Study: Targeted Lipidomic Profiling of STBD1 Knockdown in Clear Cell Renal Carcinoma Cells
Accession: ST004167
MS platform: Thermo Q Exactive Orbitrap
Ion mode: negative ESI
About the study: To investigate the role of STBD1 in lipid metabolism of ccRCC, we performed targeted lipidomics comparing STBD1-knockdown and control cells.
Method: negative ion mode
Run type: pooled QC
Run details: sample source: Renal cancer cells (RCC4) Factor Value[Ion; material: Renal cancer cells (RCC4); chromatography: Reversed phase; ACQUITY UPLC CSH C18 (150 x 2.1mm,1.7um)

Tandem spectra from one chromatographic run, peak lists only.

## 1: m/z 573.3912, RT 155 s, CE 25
87.0608 (250) 268.0407 (301) 288.2922 (999) 513.3697 (758)

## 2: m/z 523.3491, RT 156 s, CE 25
75.6453 (453) 76.8169 (408) 86.9443 (539) 97.4760 (999)
97.4815 (592) 117.2308 (567)

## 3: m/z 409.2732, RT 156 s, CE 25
75.9506 (890) 86.9830 (891) 88.0812 (835) 208.2478 (999)

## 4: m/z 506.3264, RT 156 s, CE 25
129.0341 (230) 309.2796 (999) 363.3696 (231) 400.6530 (201)

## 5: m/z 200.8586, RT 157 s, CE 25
75.0071 (31) 83.9260 (22) 99.9245 (199) 115.9199 (30)
139.1124 (66) 156.8949 (31) 158.8933 (25) 183.1026 (43)
200.8590 (999)

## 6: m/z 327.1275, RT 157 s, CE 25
99.9242 (92) 100.9319 (54) 115.9196 (105) 116.9274 (370)
136.1065 (15) 146.9380 (57) 190.9274 (25) 212.0588 (17)
223.1043 (18) 263.2862 (16) 283.1372 (47) 315.1276 (55)
327.1272 (999)

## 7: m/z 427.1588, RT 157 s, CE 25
98.1224 (107) 99.9245 (999) 100.9318 (244) 101.9732 (113)
115.9194 (912) 116.9274 (669) 427.1568 (622)

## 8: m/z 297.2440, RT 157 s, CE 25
251.2380 (67) 297.2439 (999)

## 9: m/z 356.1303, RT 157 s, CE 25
99.9239 (496) 115.9197 (713) 116.9271 (714) 227.9642 (115)
327.1277 (172) 330.1515 (999) 333.8722 (140)

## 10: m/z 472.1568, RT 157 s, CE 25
99.9239 (830) 110.0324 (820) 129.0905 (776) 237.8320 (854)
379.7617 (999)

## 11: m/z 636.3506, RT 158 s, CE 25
99.1361 (254) 104.0746 (244) 104.9357 (282) 112.9843 (999)
124.0905 (249)

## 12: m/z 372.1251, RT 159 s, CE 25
99.9242 (907) 115.9193 (835) 128.9918 (324) 151.8648 (312)
171.1863 (319) 176.1185 (333) 236.0172 (388) 327.1279 (999)

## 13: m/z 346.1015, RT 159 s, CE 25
118.8986 (287) 188.9985 (156) 310.1245 (426) 346.1014 (999)

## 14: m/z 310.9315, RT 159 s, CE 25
149.0965 (67) 174.9552 (999) 247.9429 (54)

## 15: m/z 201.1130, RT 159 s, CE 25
97.0276 (106) 99.9246 (578) 115.9194 (123) 139.1118 (269)
176.9867 (82) 183.1022 (150) 201.1129 (999)

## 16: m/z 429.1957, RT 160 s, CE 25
99.9241 (306) 100.9315 (192) 115.9191 (610) 116.9273 (680)
117.9352 (199) 154.9445 (146) 166.9111 (127) 172.9540 (999)
298.8985 (160) 429.1959 (259)

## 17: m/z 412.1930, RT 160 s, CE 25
99.9241 (129) 155.9517 (292) 327.1283 (83) 412.1920 (999)

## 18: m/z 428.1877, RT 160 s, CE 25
99.9245 (999) 115.9196 (164) 117.9349 (402) 123.0009 (147)
127.9709 (147)

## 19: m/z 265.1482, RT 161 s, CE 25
165.9709 (105) 189.1277 (103) 242.2942 (123) 265.1479 (999)

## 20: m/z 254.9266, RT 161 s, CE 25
80.9264 (116) 136.9317 (126) 186.9396 (999)

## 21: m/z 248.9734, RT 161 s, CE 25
112.9843 (7) 248.9732 (999)

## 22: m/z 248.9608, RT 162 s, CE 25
112.9843 (999)

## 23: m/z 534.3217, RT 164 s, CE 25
83.9830 (140) 140.0109 (148) 309.2801 (999) 325.8116 (165)

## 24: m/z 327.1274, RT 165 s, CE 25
99.9244 (68) 116.9274 (403) 146.9382 (133) 190.9276 (82)
297.0214 (64) 315.1297 (82) 327.1269 (999)

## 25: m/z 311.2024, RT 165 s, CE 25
88.0079 (86) 121.0722 (82) 146.9605 (129) 149.0970 (75)
174.9552 (999) 311.1992 (584)

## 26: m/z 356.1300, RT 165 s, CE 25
77.4546 (569) 97.4766 (643) 99.9237 (999) 114.1659 (523)
125.9118 (606) 150.2347 (494) 156.6825 (530) 330.1491 (875)

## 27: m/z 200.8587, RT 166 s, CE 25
75.0067 (43) 99.9243 (174) 107.9641 (34) 139.1117 (111)
142.1693 (31) 157.0863 (44) 183.1023 (56) 200.8587 (999)

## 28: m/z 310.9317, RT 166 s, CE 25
146.9602 (106) 149.0967 (83) 174.9554 (999)

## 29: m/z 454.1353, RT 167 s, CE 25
125.8727 (174) 132.0909 (85) 157.8623 (81) 381.1054 (999)
454.1364 (114)

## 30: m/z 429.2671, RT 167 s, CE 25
77.0312 (26) 91.0361 (26) 99.9240 (39) 100.9323 (259)
115.9195 (999) 116.9271 (72) 126.9749 (27) 172.9540 (93)
255.2332 (55) 349.9912 (26) 355.1588 (40) 381.1733 (36)

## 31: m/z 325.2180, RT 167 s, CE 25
171.8560 (106) 174.9568 (93) 176.9762 (106) 325.2176 (999)

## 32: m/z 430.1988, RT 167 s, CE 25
83.0590 (138) 115.9194 (999) 116.9200 (540) 116.9271 (174)
172.9538 (128) 421.9581 (117) 430.1951 (135)

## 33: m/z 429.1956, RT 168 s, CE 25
99.9239 (41) 100.9323 (292) 115.9195 (999) 116.9274 (65)
166.0474 (24) 172.9543 (166) 205.9670 (23) 255.2332 (64)
337.9298 (27) 388.2285 (27) 429.1965 (147)

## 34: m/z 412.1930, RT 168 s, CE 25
99.9240 (200) 155.9510 (369) 183.1458 (42) 280.2383 (50)
412.1925 (999)

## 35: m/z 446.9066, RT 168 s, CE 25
78.7173 (112) 96.4585 (98) 97.4772 (140) 149.2551 (114)
151.6913 (112) 172.5394 (113) 174.9554 (999) 242.9439 (307)
350.8758 (115)

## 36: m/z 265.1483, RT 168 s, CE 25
97.4786 (124) 126.0806 (57) 140.4387 (57) 140.6956 (59)
142.6198 (61) 165.4319 (72) 265.1484 (999)

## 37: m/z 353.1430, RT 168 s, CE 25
85.8707 (40) 99.9240 (99) 103.9437 (36) 115.9192 (94)
116.9272 (281) 158.9743 (41) 221.8410 (44) 309.1507 (47)
341.1449 (62) 353.1430 (999)

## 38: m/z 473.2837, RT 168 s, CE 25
216.9195 (83) 219.1805 (66) 234.9297 (127) 276.2612 (57)
413.4851 (64) 471.6804 (61) 473.2832 (999)

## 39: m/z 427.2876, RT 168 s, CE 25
84.1137 (189) 113.9248 (258) 255.2330 (999) 427.2875 (950)

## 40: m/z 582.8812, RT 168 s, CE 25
96.4060 (573) 97.4799 (999) 120.8124 (574) 174.9559 (947)
242.9437 (911) 329.0182 (708)

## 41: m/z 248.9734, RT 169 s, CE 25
112.9844 (9) 248.9732 (999)

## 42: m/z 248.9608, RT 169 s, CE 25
112.9844 (999)

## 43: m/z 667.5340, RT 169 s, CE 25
255.2330 (999) 256.2361 (49) 429.3051 (11) 667.5334 (255)

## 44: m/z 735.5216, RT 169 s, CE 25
116.0224 (55) 255.2331 (999) 394.3684 (52) 596.3207 (54)
667.5349 (653)

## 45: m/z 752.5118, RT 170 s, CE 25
110.0220 (139) 150.0323 (125) 194.0387 (128) 255.2332 (999)
381.4468 (133) 460.4995 (121) 667.5377 (356) 752.5121 (457)

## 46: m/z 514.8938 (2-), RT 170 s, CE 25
77.6808 (147) 79.3218 (152) 84.1027 (135) 89.3849 (161)
97.4773 (298) 136.4388 (153) 151.4858 (165) 174.9556 (999)
242.9434 (757) 242.9652 (176) 310.9298 (196) 324.7025 (171)

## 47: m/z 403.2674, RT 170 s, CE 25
99.9240 (999) 115.9192 (561) 116.9275 (660) 244.0990 (317)
379.7679 (316) 387.1584 (354) 403.2655 (860)

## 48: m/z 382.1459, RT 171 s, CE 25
77.0438 (284) 115.9188 (377) 116.9273 (415) 195.0730 (278)
295.1707 (293) 356.1664 (999) 379.2582 (285) 380.1599 (343)

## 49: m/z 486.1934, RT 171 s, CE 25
97.4769 (597) 157.9672 (597) 185.9626 (999) 187.7444 (350)
274.5420 (347)

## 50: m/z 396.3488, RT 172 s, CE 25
94.1055 (422) 191.9469 (591) 192.9289 (687) 271.7884 (471)
334.3506 (773) 396.3474 (999)

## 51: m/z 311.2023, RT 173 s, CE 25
146.9597 (92) 149.0966 (90) 174.9554 (999) 311.1994 (792)

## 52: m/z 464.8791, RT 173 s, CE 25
97.4763 (905) 100.1919 (621) 192.9289 (999) 208.7532 (747)
247.0861 (699)

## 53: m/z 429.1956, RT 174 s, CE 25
100.9318 (280) 115.9196 (999) 116.9271 (140) 172.9538 (181)
429.1990 (117)

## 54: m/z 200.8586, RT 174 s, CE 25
75.0068 (58) 99.9244 (217) 115.9193 (61) 139.0752 (56)
139.1120 (129) 157.0862 (59) 183.1023 (64) 200.8590 (999)

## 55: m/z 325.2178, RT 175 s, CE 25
85.8668 (125) 86.0133 (122) 281.2098 (127) 325.2162 (999)

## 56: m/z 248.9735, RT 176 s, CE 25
112.9845 (8) 248.9733 (999)

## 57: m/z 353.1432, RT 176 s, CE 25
99.9243 (218) 115.9191 (152) 116.9273 (482) 353.1429 (999)

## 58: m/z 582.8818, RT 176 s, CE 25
174.9554 (664) 242.9436 (999) 301.2217 (508) 564.1632 (564)

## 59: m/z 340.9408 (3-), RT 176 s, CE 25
75.0069 (314) 75.6199 (205) 95.0380 (167) 97.4751 (427)
97.4814 (344) 100.9322 (194) 103.0995 (168) 115.9191 (694)
145.1920 (187) 158.9744 (778) 222.8407 (999) 297.2435 (542)
523.8644 (237) 774.2386 (208) 817.5691 (219) 924.4273 (205)

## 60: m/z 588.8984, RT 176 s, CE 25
112.9841 (999) 150.1895 (777) 247.9463 (757) 323.6651 (751)
442.1949 (781) 525.1569 (739)
